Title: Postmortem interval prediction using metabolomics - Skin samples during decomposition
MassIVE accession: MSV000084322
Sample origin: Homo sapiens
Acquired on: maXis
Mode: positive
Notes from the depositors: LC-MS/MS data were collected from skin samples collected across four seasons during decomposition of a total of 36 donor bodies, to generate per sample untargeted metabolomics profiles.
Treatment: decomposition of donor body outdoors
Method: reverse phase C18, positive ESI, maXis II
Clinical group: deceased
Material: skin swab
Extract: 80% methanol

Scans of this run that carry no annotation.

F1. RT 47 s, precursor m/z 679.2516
ABUNDANT (above 40% of base peak): 337.0977 365.1370
LESS ABUNDANT (10-40%): 338.1037 366.1366
LOW ABUNDANCE (below 10%): 163.0709 220.1150 251.1343 293.0696 318.0784 337.0547 351.1022 366.0559 417.0336 441.1201

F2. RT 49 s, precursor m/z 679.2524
ABUNDANT (above 40% of base peak): 337.1045 365.1393
LESS ABUNDANT (10-40%): 338.1058 365.0734 366.1385
LOW ABUNDANCE (below 10%): 105.0337 337.0327 337.0577 339.0599 358.9414 365.0331 367.0694 367.1358 368.2043

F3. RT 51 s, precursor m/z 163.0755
ABUNDANT (above 40% of base peak): 105.0219

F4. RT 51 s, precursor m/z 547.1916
ABUNDANT (above 40% of base peak): 337.1040
LESS ABUNDANT (10-40%): 337.0440 338.1050
LOW ABUNDANCE (below 10%): 149.0616 229.8847 232.1130 234.0512 282.9652 331.1153 378.9502 387.0585 391.0541 464.9120 530.2416

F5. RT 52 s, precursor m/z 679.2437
ABUNDANT (above 40% of base peak): 337.1008 365.1349
LESS ABUNDANT (10-40%): 338.1026 366.1418
LOW ABUNDANCE (below 10%): 150.0553 163.0837 210.8967 261.1086 337.0488 338.0557 351.1581 366.0857 480.1458 504.0672

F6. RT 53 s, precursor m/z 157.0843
ABUNDANT (above 40% of base peak): 157.0822
LESS ABUNDANT (10-40%): 96.0536

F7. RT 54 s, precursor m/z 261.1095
ABUNDANT (above 40% of base peak): 116.0153 155.0588 188.0855 216.0197 227.1623 244.1348 259.2557
LESS ABUNDANT (10-40%): 225.1418

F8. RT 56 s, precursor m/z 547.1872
ABUNDANT (above 40% of base peak): 337.1039
LESS ABUNDANT (10-40%): 233.0803 338.1172
LOW ABUNDANCE (below 10%): 213.0003 231.0791 233.0501 309.0192 336.9444 337.0406 338.0361 339.1130 434.0279

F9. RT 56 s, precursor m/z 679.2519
ABUNDANT (above 40% of base peak): 337.1046 365.1371
LESS ABUNDANT (10-40%): 365.0548 366.1479 367.1440
LOW ABUNDANCE (below 10%): 150.0709 163.0667 164.0826 338.0706 338.1018 366.1152 368.1350 395.0271

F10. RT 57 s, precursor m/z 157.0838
ABUNDANT (above 40% of base peak): 157.0856
LESS ABUNDANT (10-40%): 157.0482 157.1823
LOW ABUNDANCE (below 10%): 156.7003 157.4019

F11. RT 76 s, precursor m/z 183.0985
ABUNDANT (above 40% of base peak): 183.0988
LESS ABUNDANT (10-40%): 109.1030

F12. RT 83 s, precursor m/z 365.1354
ABUNDANT (above 40% of base peak): 102.9564 104.9975 171.1373 188.0686 347.1585

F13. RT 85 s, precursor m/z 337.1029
ABUNDANT (above 40% of base peak): 337.1016
LOW ABUNDANCE (below 10%): 336.1514 337.0067

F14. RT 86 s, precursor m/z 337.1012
ABUNDANT (above 40% of base peak): 337.1011
LOW ABUNDANCE (below 10%): 298.0240

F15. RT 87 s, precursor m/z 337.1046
ABUNDANT (above 40% of base peak): 337.1023
LOW ABUNDANCE (below 10%): 181.0540

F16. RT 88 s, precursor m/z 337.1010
ABUNDANT (above 40% of base peak): 337.1002
LOW ABUNDANCE (below 10%): 297.0278

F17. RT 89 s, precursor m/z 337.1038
ABUNDANT (above 40% of base peak): 337.0993
LOW ABUNDANCE (below 10%): 267.0547 267.1903 334.7631

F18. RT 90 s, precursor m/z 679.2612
ABUNDANT (above 40% of base peak): 337.1001 365.1335
LESS ABUNDANT (10-40%): 338.1078 339.1012 365.0437 366.0588 366.1384
LOW ABUNDANCE (below 10%): 331.1999 336.2015 339.1609 345.1566 348.1012 425.1326 547.0070

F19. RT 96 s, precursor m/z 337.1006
ABUNDANT (above 40% of base peak): 337.0997
LOW ABUNDANCE (below 10%): 107.0449

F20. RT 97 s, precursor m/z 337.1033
ABUNDANT (above 40% of base peak): 337.1028
LESS ABUNDANT (10-40%): 197.0126
LOW ABUNDANCE (below 10%): 80.7456

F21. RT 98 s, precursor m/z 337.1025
ABUNDANT (above 40% of base peak): 337.1008
LESS ABUNDANT (10-40%): 181.0526

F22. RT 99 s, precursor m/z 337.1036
ABUNDANT (above 40% of base peak): 337.1053
LESS ABUNDANT (10-40%): 337.0250

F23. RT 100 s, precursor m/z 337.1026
ABUNDANT (above 40% of base peak): 337.1034
LOW ABUNDANCE (below 10%): 319.1229

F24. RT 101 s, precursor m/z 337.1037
ABUNDANT (above 40% of base peak): 337.1024
LOW ABUNDANCE (below 10%): 88.2540 178.6232

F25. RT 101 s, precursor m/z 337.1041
ABUNDANT (above 40% of base peak): 337.1017
LOW ABUNDANCE (below 10%): 151.0653 331.1835 333.9193

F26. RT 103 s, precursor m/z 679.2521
ABUNDANT (above 40% of base peak): 337.1089 365.1364
LESS ABUNDANT (10-40%): 337.0632 365.0772 366.1344
LOW ABUNDANCE (below 10%): 164.0801 316.1302 336.9616 338.0771 338.1241 359.1778 365.0438 365.7109 367.1447

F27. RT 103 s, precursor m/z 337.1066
ABUNDANT (above 40% of base peak): 102.9141 120.0719
LESS ABUNDANT (10-40%): 335.1800

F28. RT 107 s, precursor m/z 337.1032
ABUNDANT (above 40% of base peak): 337.1016
LESS ABUNDANT (10-40%): 337.0392
LOW ABUNDANCE (below 10%): 336.8855

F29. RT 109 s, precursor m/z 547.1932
ABUNDANT (above 40% of base peak): 337.0787 337.1028
LESS ABUNDANT (10-40%): 233.0644 234.0796 329.1700 338.1059 365.1391
LOW ABUNDANCE (below 10%): 269.1028 336.9919 517.9391 526.1531

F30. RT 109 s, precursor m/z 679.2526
ABUNDANT (above 40% of base peak): 337.1006 365.1295
LESS ABUNDANT (10-40%): 203.0835 241.0550 338.0929 338.1175 365.0674 366.0878 366.1438
LOW ABUNDANCE (below 10%): 291.0613 367.1375 367.1949 466.0282 479.0830

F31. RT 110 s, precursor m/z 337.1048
ABUNDANT (above 40% of base peak): 337.1069
LESS ABUNDANT (10-40%): 336.9826 337.0578

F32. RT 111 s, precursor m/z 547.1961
ABUNDANT (above 40% of base peak): 337.1074 338.1117
LESS ABUNDANT (10-40%): 142.1260 149.0593 233.0546 233.0833 262.1062 321.9299 323.1505 337.0403 365.1334 429.0432
LOW ABUNDANCE (below 10%): 399.0158

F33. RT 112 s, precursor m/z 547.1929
ABUNDANT (above 40% of base peak): 337.1031
LESS ABUNDANT (10-40%): 233.0771 338.1048
LOW ABUNDANCE (below 10%): 191.8452 215.0589 236.0477 273.0189 291.0731 299.0447 339.0959 365.1325 437.1134 545.2376

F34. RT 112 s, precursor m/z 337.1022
ABUNDANT (above 40% of base peak): 337.1000
LESS ABUNDANT (10-40%): 275.0941
LOW ABUNDANCE (below 10%): 174.9744 231.1765

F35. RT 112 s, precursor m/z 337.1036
ABUNDANT (above 40% of base peak): 319.1243

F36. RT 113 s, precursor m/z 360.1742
ABUNDANT (above 40% of base peak): 163.0715
LESS ABUNDANT (10-40%): 105.0325 163.0491 181.0145 182.0589 183.0862 221.1217
LOW ABUNDANCE (below 10%): 164.0141 166.9538 296.9966

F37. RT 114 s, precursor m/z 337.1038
ABUNDANT (above 40% of base peak): 337.1042
LOW ABUNDANCE (below 10%): 333.9680

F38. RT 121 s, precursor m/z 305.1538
ABUNDANT (above 40% of base peak): 305.1570
LOW ABUNDANCE (below 10%): 86.7637

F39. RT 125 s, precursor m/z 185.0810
ABUNDANT (above 40% of base peak): 109.1032 163.1206

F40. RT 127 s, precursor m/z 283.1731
ABUNDANT (above 40% of base peak): 133.0857 283.1694
LESS ABUNDANT (10-40%): 89.0190 89.0354 163.0802 177.0962 177.1217 213.1640 239.1243 249.1681 265.2440
LOW ABUNDANCE (below 10%): 221.1400 265.0987

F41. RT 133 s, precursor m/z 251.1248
ABUNDANT (above 40% of base peak): 251.1234
LOW ABUNDANCE (below 10%): 141.5945

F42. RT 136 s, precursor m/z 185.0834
ABUNDANT (above 40% of base peak): 185.0819
LESS ABUNDANT (10-40%): 123.0782 124.0772 153.0532 167.1090
LOW ABUNDANCE (below 10%): 155.1743

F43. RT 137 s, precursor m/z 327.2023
ABUNDANT (above 40% of base peak): 133.0900
LESS ABUNDANT (10-40%): 89.0562 90.0549 107.0762 172.1147 177.0838 240.1576 265.1302 276.1806 283.1677 293.1451 303.2860 325.1412 325.1825

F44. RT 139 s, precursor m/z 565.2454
ABUNDANT (above 40% of base peak): 251.1231
LESS ABUNDANT (10-40%): 237.0788 322.1266 337.1198
LOW ABUNDANCE (below 10%): 238.0079 252.0815 252.1268 254.1263 303.0834 311.0417 337.0913 491.1673 525.1761 528.1277

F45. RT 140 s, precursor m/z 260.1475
ABUNDANT (above 40% of base peak): 127.0948 165.1322 186.1196 202.1431 214.1552 215.1034 241.1076 243.0988 245.1343 256.0669
LESS ABUNDANT (10-40%): 146.0455 146.8972

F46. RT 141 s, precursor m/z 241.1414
ABUNDANT (above 40% of base peak): 197.1295 241.1426
LESS ABUNDANT (10-40%): 84.0452 95.0282 143.1004 205.0851 223.1013 225.1518

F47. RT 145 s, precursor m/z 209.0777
ABUNDANT (above 40% of base peak): 209.0770
LESS ABUNDANT (10-40%): 147.0848 149.0451 149.0678

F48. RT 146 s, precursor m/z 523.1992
ABUNDANT (above 40% of base peak): 337.1066
LESS ABUNDANT (10-40%): 160.0658 248.9178 281.1239 315.0670 336.9529 336.9976 337.0327 338.1068 375.1654 521.1768
LOW ABUNDANCE (below 10%): 164.0925 260.1883 267.1390

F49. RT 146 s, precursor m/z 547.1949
ABUNDANT (above 40% of base peak): 233.0759 337.1046
LESS ABUNDANT (10-40%): 163.0813 287.0366 337.0216 363.1164 365.1593
LOW ABUNDANCE (below 10%): 103.1211 175.0541 220.9391 237.1026 279.1190 338.1171 358.0537

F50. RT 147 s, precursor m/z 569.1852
ABUNDANT (above 40% of base peak): 181.0476
LESS ABUNDANT (10-40%): 183.0471 199.0549 233.1345 255.1746 279.0753 309.1396 325.0597 325.0968 338.0818 343.0778 343.1096 391.0949 419.1585

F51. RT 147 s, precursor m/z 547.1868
ABUNDANT (above 40% of base peak): 337.1037
LESS ABUNDANT (10-40%): 233.0538 233.0775 326.1574 337.0595 338.1050
LOW ABUNDANCE (below 10%): 98.0689 127.0369 187.0295 235.0936 243.8840 283.1512 300.0343 365.1369

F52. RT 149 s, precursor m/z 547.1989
ABUNDANT (above 40% of base peak): 337.1026
LESS ABUNDANT (10-40%): 233.0819 337.0336 338.1077 339.1075 463.0706
LOW ABUNDANCE (below 10%): 134.1037 157.0682 233.0504 267.1651 315.1337 365.1400 454.1005 503.1536

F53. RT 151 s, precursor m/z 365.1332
ABUNDANT (above 40% of base peak): 157.0674 171.1211 181.0833 197.0081 204.0792 205.1304 225.1002 233.1464 246.2732 334.1613 345.2287

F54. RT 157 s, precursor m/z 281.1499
ABUNDANT (above 40% of base peak): 97.0470 108.0428 143.1080 163.1516 175.0708 185.1540 193.1555 235.1196 245.0633 263.1294 265.0927 265.2514 267.1221 271.0296

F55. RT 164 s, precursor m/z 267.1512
ABUNDANT (above 40% of base peak): 162.0514 204.0341 221.1156 224.0994 230.1058 249.1146 250.1003 251.1664 265.1280
LESS ABUNDANT (10-40%): 137.1459 189.0918 209.1196 231.1369 252.2379

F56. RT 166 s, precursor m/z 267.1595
ABUNDANT (above 40% of base peak): 111.1007 121.0947 163.1156 248.1271 249.1122 263.0903
LESS ABUNDANT (10-40%): 135.0976 231.0486

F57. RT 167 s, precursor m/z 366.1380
ABUNDANT (above 40% of base peak): 366.1413
LESS ABUNDANT (10-40%): 107.0815 115.0420 125.1329 140.0191 209.0263 209.0962 243.0844 331.1746 349.0981 364.0729 364.2169

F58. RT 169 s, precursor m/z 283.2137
ABUNDANT (above 40% of base peak): 283.2101
LESS ABUNDANT (10-40%): 97.0986 112.0892 113.0971 131.0942 157.1261 177.1581 265.1455 265.2412 281.2375
LOW ABUNDANCE (below 10%): 112.0693 123.0369 205.1203 265.0783

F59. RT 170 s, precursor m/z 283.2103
ABUNDANT (above 40% of base peak): 283.2138
LESS ABUNDANT (10-40%): 111.0624 112.0839 182.0501 183.0967 188.1217 195.0980 225.1077 236.1356 263.1257 265.1476 266.1768 267.1237
LOW ABUNDANCE (below 10%): 234.9931

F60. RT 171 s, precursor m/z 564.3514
ABUNDANT (above 40% of base peak): 547.3380 564.3489
LESS ABUNDANT (10-40%): 133.0811 337.0939 548.3287
LOW ABUNDANCE (below 10%): 175.0966 197.0088 221.0236 221.1346 247.0871 338.1079 405.1561 548.2894 562.2536

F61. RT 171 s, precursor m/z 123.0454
ABUNDANT (above 40% of base peak): 123.0421
LESS ABUNDANT (10-40%): 79.0577 105.0315

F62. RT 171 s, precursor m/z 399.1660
ABUNDANT (above 40% of base peak): 251.1261
LESS ABUNDANT (10-40%): 131.0639 157.0951 162.0466 167.0608 174.0668 201.0627 201.0959 219.0974 221.1140 233.1143 241.1920 251.0938 336.2169

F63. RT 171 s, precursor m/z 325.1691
ABUNDANT (above 40% of base peak): 181.0465 307.1635
LESS ABUNDANT (10-40%): 114.0615 155.1272 177.0233 187.0781 199.0583 204.9816 237.1603 285.2711 287.1308 289.1494 307.2355 308.1506

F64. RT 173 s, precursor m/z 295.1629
ABUNDANT (above 40% of base peak): 295.1648
LOW ABUNDANCE (below 10%): 106.0371 139.0376 149.0557 149.1030 183.1524 193.0632 211.0691 214.0802 237.0446 251.1074 258.1375 261.1844 277.1200

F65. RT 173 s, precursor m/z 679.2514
ABUNDANT (above 40% of base peak): 337.1042 365.1384
LESS ABUNDANT (10-40%): 338.1071 366.1432
LOW ABUNDANCE (below 10%): 139.0798 143.0624 249.1100 267.1201 337.0589 343.0910 365.0585 367.1213 367.1564

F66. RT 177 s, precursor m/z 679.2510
ABUNDANT (above 40% of base peak): 337.1044 365.1378 366.1333
LESS ABUNDANT (10-40%): 337.0450 337.1878
LOW ABUNDANCE (below 10%): 163.0756 181.0612 249.1049 261.0746 337.0200 338.0570 338.0928 365.0562 366.0900

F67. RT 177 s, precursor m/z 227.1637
ABUNDANT (above 40% of base peak): 127.1104 209.1526 227.1609
LESS ABUNDANT (10-40%): 109.1012 149.1331 169.1219 191.1376 210.1571
LOW ABUNDANCE (below 10%): 109.0636 123.0755 125.1012 128.1125 151.1115 167.1319

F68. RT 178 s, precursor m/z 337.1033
ABUNDANT (above 40% of base peak): 337.1031
LOW ABUNDANCE (below 10%): 138.1219 149.0965 195.0861 205.0928 209.1557 212.9863 232.1628 259.1634 270.2429 271.1256 285.0570 289.1402 335.1862

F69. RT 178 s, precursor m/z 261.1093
ABUNDANT (above 40% of base peak): 209.1514 227.1328 227.1618 245.1426 261.1090
LESS ABUNDANT (10-40%): 111.0467 133.0894 139.0830 171.1107 225.1483 227.0138 243.0882 244.1527 251.0957

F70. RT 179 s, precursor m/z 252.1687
ABUNDANT (above 40% of base peak): 252.1700
LESS ABUNDANT (10-40%): 108.0434 114.0653 147.0428 185.1154 218.1620 235.1328
LOW ABUNDANCE (below 10%): 115.0393 147.0901 160.9968 161.1195 164.1045 168.1722 233.1094

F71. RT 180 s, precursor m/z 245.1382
ABUNDANT (above 40% of base peak): 110.0303 123.0793 125.0931 189.1074 219.0272 227.1237 228.1794
LESS ABUNDANT (10-40%): 161.0964 172.1064 188.1074 189.0673 200.1259 226.1336 227.1022

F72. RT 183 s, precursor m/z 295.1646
ABUNDANT (above 40% of base peak): 295.1612
LESS ABUNDANT (10-40%): 101.0879 139.0505 279.1125
LOW ABUNDANCE (below 10%): 121.0436 149.0754 157.1295 160.0659 163.0732 202.1053 209.0744 223.0429 227.0496 277.0699

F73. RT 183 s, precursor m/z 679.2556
ABUNDANT (above 40% of base peak): 337.1009 365.1324
LESS ABUNDANT (10-40%): 177.1088 338.1077 366.1386
LOW ABUNDANCE (below 10%): 89.0617 133.0676 207.1059 277.0907 309.1872 362.2012 365.0537 366.0739

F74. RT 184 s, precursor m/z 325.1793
ABUNDANT (above 40% of base peak): 121.0291 143.1156 162.1109 211.0763 307.1184 307.1672 309.1216 309.1667
LESS ABUNDANT (10-40%): 123.0478 133.0802 134.0651 249.0517 263.1500 294.1828

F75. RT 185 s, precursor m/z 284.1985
ABUNDANT (above 40% of base peak): 284.1957
LESS ABUNDANT (10-40%): 146.0868 155.0967 160.9820 183.1062 215.0743 225.0641 225.1818 239.1558 252.1676 265.2542 266.2723 267.1831 269.1443

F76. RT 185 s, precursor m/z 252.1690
ABUNDANT (above 40% of base peak): 114.0624
LESS ABUNDANT (10-40%): 93.0687 99.0449 109.0657 114.0170 152.0887 173.0973 193.0993 209.1603 233.1439 234.1486 234.1844 235.1187 245.0696

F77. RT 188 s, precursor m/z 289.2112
ABUNDANT (above 40% of base peak): 170.1567 289.2112
LESS ABUNDANT (10-40%): 171.1487 178.0829 271.1594
LOW ABUNDANCE (below 10%): 148.0781 149.1260 217.1564 223.1421 251.1837 270.1057 270.1740 271.1955 272.1313

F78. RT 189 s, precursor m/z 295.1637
ABUNDANT (above 40% of base peak): 295.1623
LESS ABUNDANT (10-40%): 121.0380 277.1495
LOW ABUNDANCE (below 10%): 93.0713 97.0694 97.0847 139.0541 163.1270 213.1348 277.0787 278.0912 278.1254 278.1593 279.1484

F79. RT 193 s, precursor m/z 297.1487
ABUNDANT (above 40% of base peak): 107.0473 133.0632 177.0886 187.1048 191.1090 297.1528
LESS ABUNDANT (10-40%): 141.0541 190.1210 211.0686 237.0551 239.1300 257.0043 262.1603 277.1590

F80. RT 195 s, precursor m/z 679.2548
ABUNDANT (above 40% of base peak): 365.1331
LESS ABUNDANT (10-40%): 337.1026 338.1090 366.1406
LOW ABUNDANCE (below 10%): 163.0761 244.1058 337.0490 348.4030 365.1985 367.1356 367.2144

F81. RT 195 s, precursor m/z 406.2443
ABUNDANT (above 40% of base peak): 89.0609 133.0852 177.1129 178.1215
LESS ABUNDANT (10-40%): 155.0982 163.0775 175.1014 177.0967 221.1451 233.0730 239.1551 327.2065 333.2457 342.0997

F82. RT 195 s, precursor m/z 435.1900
ABUNDANT (above 40% of base peak): 225.1549 233.0707
LESS ABUNDANT (10-40%): 99.0816 107.0477 108.0462 123.0455 131.0533 149.0640 183.0634 207.0685 225.1292 234.0721 266.1329 415.2300

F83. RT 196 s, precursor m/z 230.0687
ABUNDANT (above 40% of base peak): 105.0336 179.0028
LESS ABUNDANT (10-40%): 145.0165 149.0584 150.0562 150.0688 163.0291 196.9869 197.0148 207.0554 212.0683 212.1012 215.0236
LOW ABUNDANCE (below 10%): 106.0325

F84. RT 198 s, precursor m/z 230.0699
ABUNDANT (above 40% of base peak): 105.0333 149.0565 150.0627 160.9935 179.0043 197.0113 207.0466 212.1025 215.0247 230.0679
LESS ABUNDANT (10-40%): 97.0831 145.0125 163.0316 181.0415

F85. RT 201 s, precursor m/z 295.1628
ABUNDANT (above 40% of base peak): 277.1569 295.1650
LOW ABUNDANCE (below 10%): 121.0423 139.1075 163.0681 193.1305 195.1006 199.1134 219.1419 250.1720 276.1895 278.1508 285.0646 293.2282

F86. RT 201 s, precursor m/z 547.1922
ABUNDANT (above 40% of base peak): 337.1041
LESS ABUNDANT (10-40%): 233.0776 338.1064
LOW ABUNDANCE (below 10%): 251.1506 337.0200 339.1067

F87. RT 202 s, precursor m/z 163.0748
ABUNDANT (above 40% of base peak): 105.0352 163.0722
LESS ABUNDANT (10-40%): 91.0578

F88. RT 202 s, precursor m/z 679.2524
ABUNDANT (above 40% of base peak): 365.1361
LESS ABUNDANT (10-40%): 337.1057 366.1412
LOW ABUNDANCE (below 10%): 159.0986 159.1115 201.1251 251.1220 270.1458 323.1520 338.1080 353.9064 366.1891 367.1451 367.2059

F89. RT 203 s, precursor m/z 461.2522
ABUNDANT (above 40% of base peak): 233.0814 251.1623
LESS ABUNDANT (10-40%): 108.8780 177.0818 177.1143 209.0571 221.1423 250.1421 252.1681 305.1864 329.1676 331.1249 379.1273 395.2194

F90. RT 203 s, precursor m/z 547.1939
ABUNDANT (above 40% of base peak): 337.1038
LESS ABUNDANT (10-40%): 233.0692 338.1060
LOW ABUNDANCE (below 10%): 233.0186 337.0314 338.0551 339.1039

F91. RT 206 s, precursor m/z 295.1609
ABUNDANT (above 40% of base peak): 137.0950 167.1433 177.1057 179.0404 209.1533 211.0668 212.1379 250.1499 276.1306 277.1531 279.1503
LESS ABUNDANT (10-40%): 87.0406 245.0801 285.0615
